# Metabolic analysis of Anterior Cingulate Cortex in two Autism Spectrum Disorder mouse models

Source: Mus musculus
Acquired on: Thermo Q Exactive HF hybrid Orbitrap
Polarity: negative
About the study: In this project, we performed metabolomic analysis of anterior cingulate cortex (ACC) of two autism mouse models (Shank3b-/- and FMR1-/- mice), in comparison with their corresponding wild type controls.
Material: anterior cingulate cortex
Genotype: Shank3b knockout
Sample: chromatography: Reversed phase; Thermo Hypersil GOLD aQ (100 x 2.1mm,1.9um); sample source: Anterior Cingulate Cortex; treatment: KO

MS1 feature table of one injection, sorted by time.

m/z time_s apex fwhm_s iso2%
208.9507 32 3.2e6 3 -
568.8684 32 3.1e6 1 -
386.9375 32 3.0e6 1 -
532.8697 32 2.9e6 1 32
531.8709 32 2.9e6 1 -
193.9635 32 2.8e6 1 -
399.9153 32 2.7e6 1 -
354.9106 32 2.6e6 1 -
569.8657 32 2.4e6 1 -
396.9223 32 2.4e6 1 -
452.9272 32 2.4e6 1 -
472.8495 32 2.0e6 1 -
490.8584 32 2.0e6 1 -
207.9791 32 1.9e6 1 -
451.9294 32 1.8e6 1 -
240.9689 32 1.8e6 1 -
328.9130 32 1.7e6 1 -
574.8806 32 1.7e6 1 -
575.8785 32 1.7e6 1 -
357.9041 32 1.6e6 1 -
564.8424 32 1.6e6 1 -
353.9115 32 1.6e6 1 -
570.8642 32 1.6e6 1 -
573.8832 32 1.6e6 1 -
484.8668 32 1.6e6 2 -
567.8699 32 1.5e6 1 -
375.9182 32 1.4e6 1 -
327.9153 32 1.4e6 1 -
130.9447 32 1.3e6 3 -
565.8404 32 1.2e6 1 -
400.9140 32 1.2e6 3 -
101.0612 32 4.4e6 1 -
317.9773 32 3.4e6 3 -
177.9687 32 3.1e6 3 -
221.9586 32 2.8e6 1 -
316.9796 32 1.5e6 3 -
121.0300 32 1.4e6 2 -
220.9605 32 1.3e6 3 -
342.9022 32 1.3e6 1 -
100.9340 32 1.2e6 3 -
141.0175 33 3.0e6 33 -
271.9411 33 2.6e6 7 -
448.9015 33 2.1e6 3 -
447.9037 33 2.0e6 3 -
283.2651 54 4.9e6 772 -
116.9290 64 8.0e6 34 -
194.9063 64 1.3e6 3 -
338.9896 65 2.3e7 5 3
303.0842 65 1.9e7 4 2
285.0736 65 1.7e7 4 2
158.9396 65 1.7e6 5 -
395.9073 65 1.6e6 5 -
369.0002 65 1.5e6 5 -
360.0019 65 1.5e6 5 -
399.0110 65 1.4e6 5 12
191.0204 65 4.7e7 6 1
307.9591 65 7.8e6 4 -
306.9614 65 7.5e6 5 -
246.9401 65 5.2e6 4 33
111.0092 65 3.6e6 8 -
203.9479 65 2.9e6 4 -
308.9563 65 2.6e6 5 16
363.8790 65 2.4e6 4 -
364.8764 65 1.8e6 4 -
403.0097 65 1.8e6 4 -
294.9943 66 3.1e6 2 -
115.0041 66 3.1e6 2 -
275.0893 67 1.5e7 5 2
273.9669 67 9.0e6 5 -
421.9889 67 4.3e6 4 -
290.9803 67 3.2e6 4 -
422.9868 67 2.8e6 4 -
401.0514 67 2.7e6 4 -
219.0125 67 2.1e6 4 -
423.9839 67 1.9e6 4 -
161.0068 67 1.6e6 3 -
261.0735 67 1.6e6 5 -
133.0147 68 5.7e7 5 1
275.0226 68 2.6e7 4 -
210.0292 68 6.9e6 5 -
333.0280 68 6.6e6 4 -
274.0261 68 6.2e6 4 -
349.0228 68 5.0e6 4 -
112.9377 68 4.4e6 4 -
138.9712 68 3.6e6 4 -
268.9168 68 2.8e6 4 -
344.9174 68 1.8e6 3 -
152.9869 68 1.7e6 4 -
328.9364 68 1.5e6 3 -
407.0283 68 1.4e6 3 -
289.9825 68 1.2e6 4 -
259.0232 69 1.3e7 4 -
115.0042 69 8.8e6 6 -
196.8954 69 4.3e6 4 -
308.0064 69 3.3e6 3 -
173.0098 69 3.1e6 7 -
178.8850 69 2.9e6 4 -
289.0338 69 2.7e6 4 -
319.0446 69 2.2e6 4 -
344.0399 69 1.3e6 4 -
